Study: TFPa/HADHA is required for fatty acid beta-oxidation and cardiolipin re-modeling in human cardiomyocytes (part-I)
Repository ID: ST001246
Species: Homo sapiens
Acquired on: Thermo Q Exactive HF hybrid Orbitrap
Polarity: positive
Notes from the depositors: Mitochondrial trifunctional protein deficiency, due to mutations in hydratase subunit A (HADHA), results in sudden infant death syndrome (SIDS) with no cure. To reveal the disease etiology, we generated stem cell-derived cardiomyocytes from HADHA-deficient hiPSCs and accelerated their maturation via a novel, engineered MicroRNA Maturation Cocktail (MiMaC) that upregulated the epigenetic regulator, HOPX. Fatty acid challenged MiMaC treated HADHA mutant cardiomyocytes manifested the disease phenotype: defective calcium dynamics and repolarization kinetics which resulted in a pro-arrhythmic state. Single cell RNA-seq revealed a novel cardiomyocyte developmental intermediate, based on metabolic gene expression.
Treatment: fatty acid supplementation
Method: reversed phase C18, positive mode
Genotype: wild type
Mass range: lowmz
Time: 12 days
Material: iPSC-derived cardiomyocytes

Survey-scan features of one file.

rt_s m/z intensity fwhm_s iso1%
24 127.0726 1.4e5 4 -
24 120.0807 1.3e5 2 -
25 344.2275 9.1e5 3 21
25 212.1491 6.4e5 2 -
25 199.1487 6.1e5 3 -
25 283.1748 5.6e5 3 10
25 181.0258 4.9e5 2 -
25 240.1803 4.9e5 3 -
25 168.1230 4.7e5 2 -
25 134.0599 3.4e5 2 -
25 133.0858 2.8e5 2 -
25 300.1821 2.3e5 3 -
25 191.0401 2.3e5 4 -
25 177.1120 2.2e5 2 -
25 198.0525 1.6e5 2 -
25 245.2027 2.0e5 2 -
25 196.1550 1.4e5 3 -
26 200.0737 6.6e5 3 -
26 284.2064 3.3e5 3 -
26 287.2499 1.4e5 2 -
26 358.2432 1.3e6 2 -
26 155.1541 7.1e5 2 -
26 402.2694 6.8e5 2 -
26 157.0834 6.2e5 2 -
26 314.2170 6.1e5 2 -
26 144.1746 5.6e5 2 -
26 260.1854 5.6e5 2 13
26 370.2027 4.2e5 1 -
26 201.1384 3.4e5 2 -
26 287.0806 3.3e5 3 -
26 227.1751 2.1e5 2 -
26 446.2955 1.8e5 2 -
26 219.1126 1.5e5 1 -
26 188.1279 1.4e5 3 -
27 316.1752 1.2e6 2 16
27 217.1544 9.3e5 2 -
27 335.1057 4.6e5 2 -
27 180.1018 4.2e5 2 -
27 172.1331 4.0e5 2 -
27 343.1861 3.7e5 2 -
27 379.0892 3.5e5 2 -
27 400.2690 3.0e5 2 -
27 193.1435 3.0e5 2 -
27 160.0425 2.9e5 2 -
27 386.2532 2.4e5 1 -
27 147.0651 1.9e5 2 -
27 129.0545 1.7e5 2 -
27 389.1180 1.4e5 2 -
27 183.1016 1.3e5 2 -
27 160.0756 7.0e5 2 -
27 269.1357 3.9e5 2 -
27 236.1674 3.6e5 13 -
27 198.1488 2.5e5 2 -
27 291.1010 2.4e5 2 -
27 133.0759 2.1e5 3 -
27 216.1592 1.8e5 2 -
27 237.1701 1.3e5 2 -
28 288.2168 8.4e5 2 -
28 165.0480 3.1e5 1 -
28 231.1703 2.7e5 2 -
28 200.0702 2.1e5 2 -
28 332.2429 1.4e5 2 -
28 386.1894 4.8e5 2 -
28 186.2215 4.8e5 2 -
28 251.1852 4.4e5 2 -
28 212.1647 4.0e5 2 -
28 230.1750 3.3e5 2 -
28 275.2330 1.8e5 2 -
28 217.1067 4.3e5 2 -
28 209.2011 3.5e5 2 -
28 234.1334 1.8e5 1 -
28 200.1644 1.7e5 3 -
28 125.0709 1.5e5 6 -
29 274.0837 5.9e5 2 -
29 302.1150 5.9e5 2 -
29 311.1463 4.7e5 2 -
29 233.0783 4.7e5 2 -
29 257.0571 4.1e5 2 -
29 334.2220 4.1e5 2 -
29 303.1197 3.6e5 2 -
29 306.1908 3.4e5 3 -
29 344.1620 2.6e5 2 -
29 232.1540 2.6e5 2 -
29 216.1953 2.3e5 2 -
29 271.1528 1.6e5 4 -
29 281.1381 1.5e5 3 -
29 272.1495 1.5e5 3 -
29 211.0966 1.4e5 3 -
29 326.1960 1.3e5 2 -
29 289.2483 1.2e6 2 -
29 266.1725 7.2e5 1 -
29 131.1066 5.1e5 2 -
29 229.1409 4.1e5 2 -
29 314.2321 1.7e5 2 -
29 189.1484 1.7e5 2 -
29 183.0916 1.6e5 2 -
29 281.1647 1.3e5 6 -
30 154.1225 1.3e6 2 -
30 450.2330 2.9e5 2 -
30 384.2742 1.5e5 4 -
30 476.2642 1.4e5 3 -
30 356.2430 1.4e5 2 -
31 325.2201 5.2e5 13 -
31 224.1279 1.5e5 3 -
31 316.2480 1.0e6 2 19
31 167.9936 1.9e5 1 -
31 336.2012 1.8e5 1 -
31 291.1951 1.4e5 2 -
31 196.1801 1.4e5 9 -
32 125.9862 2.7e5 14 -
32 391.2294 2.0e5 2 -
32 359.2034 1.6e5 2 -
33 228.1957 9.6e5 3 12
33 250.1775 2.8e5 3 -
33 273.2534 2.5e5 2 -
33 292.0724 1.5e5 2 -
33 268.1936 1.5e6 27 -
33 300.1443 4.4e5 12 -
33 261.1096 3.8e5 2 -
33 290.0743 3.6e5 2 -
33 283.1803 3.1e5 4 -
33 163.0752 2.9e5 2 -
33 257.1680 2.8e5 2 -
33 239.1277 2.3e5 2 -
33 284.1851 2.2e5 2 -
33 474.2483 1.8e5 2 -
34 244.2270 4.1e5 3 -
34 366.2635 3.1e5 13 -
34 302.1443 2.9e5 12 -
34 340.2479 6.3e5 3 21
34 368.2793 6.2e5 3 24
34 345.2033 5.9e5 3 23
34 305.2107 4.4e5 2 17
34 220.9342 2.3e5 12 -
34 323.2215 1.8e5 2 -
35 342.2637 2.8e5 2 -
35 278.8931 2.0e5 10 -
35 279.0932 1.7e5 2 -
36 125.0709 1.4e5 6 -
36 214.1052 2.6e5 21 -
36 214.0702 1.8e5 7 -
37 506.2744 1.5e6 2 28
37 281.1381 1.3e6 2 -
37 453.1670 1.1e6 2 -
37 534.3057 9.3e5 2 37
37 488.3001 6.4e5 2 -
37 511.2298 5.0e5 2 -
37 489.2481 2.2e5 1 -
37 135.0805 2.1e5 2 -
37 142.0038 1.3e5 14 -
37 259.1472 2.9e5 14 -
37 473.2647 2.3e5 2 -
37 216.9226 1.5e5 3 -
38 463.3634 4.7e5 2 -
38 376.2590 3.1e5 2 -
38 327.0078 2.5e5 2 -
38 146.0633 1.7e5 8 -
38 156.1130 7.2e5 4 -
38 269.2017 6.2e5 7 23
38 158.1538 4.7e5 2 -
38 129.1021 4.3e5 3 -
38 288.9216 1.5e5 12 -
40 304.2121 1.6e6 4 -
40 211.6125 1.3e6 2 -
40 147.0649 1.2e6 2 -
40 458.2528 1.1e6 3 -
40 277.1063 9.7e5 2 -
40 125.5790 7.6e5 3 -
40 125.5765 7.2e5 3 -
40 474.2616 1.2e6 4 -
40 570.3155 9.3e5 5 -
42 518.3385 1.0e6 2 -
42 501.2961 8.1e5 1 -
42 428.3841 1.1e6 2 -
43 160.0227 2.5e5 1 -
43 543.3061 2.2e5 2 -
43 241.1731 1.6e6 2 -
43 149.0596 4.6e5 1 -
43 124.0869 4.1e5 12 -
43 244.2634 3.9e5 2 -
44 394.2949 1.1e6 2 -
44 230.2477 8.9e5 1 -
44 451.2087 9.3e5 1 26
44 494.2062 4.9e5 1 -
44 530.3471 4.4e5 3 -
44 522.2375 3.1e5 1 -
44 467.1826 2.0e5 2 -
44 342.3727 1.8e5 2 -
44 276.1988 1.6e5 2 -
45 125.0709 1.6e5 32 -
45 166.0975 4.7e5 163 -
45 125.1073 1.4e5 11 -
47 146.0633 1.8e5 10 -
47 530.3468 1.7e5 3 -
48 331.2166 5.9e5 5 21
48 146.9802 2.0e5 6 -
50 414.2404 4.2e5 4 30
50 369.1823 1.9e5 3 -
50 386.2088 2.4e5 3 -
50 274.0354 2.2e5 3 -
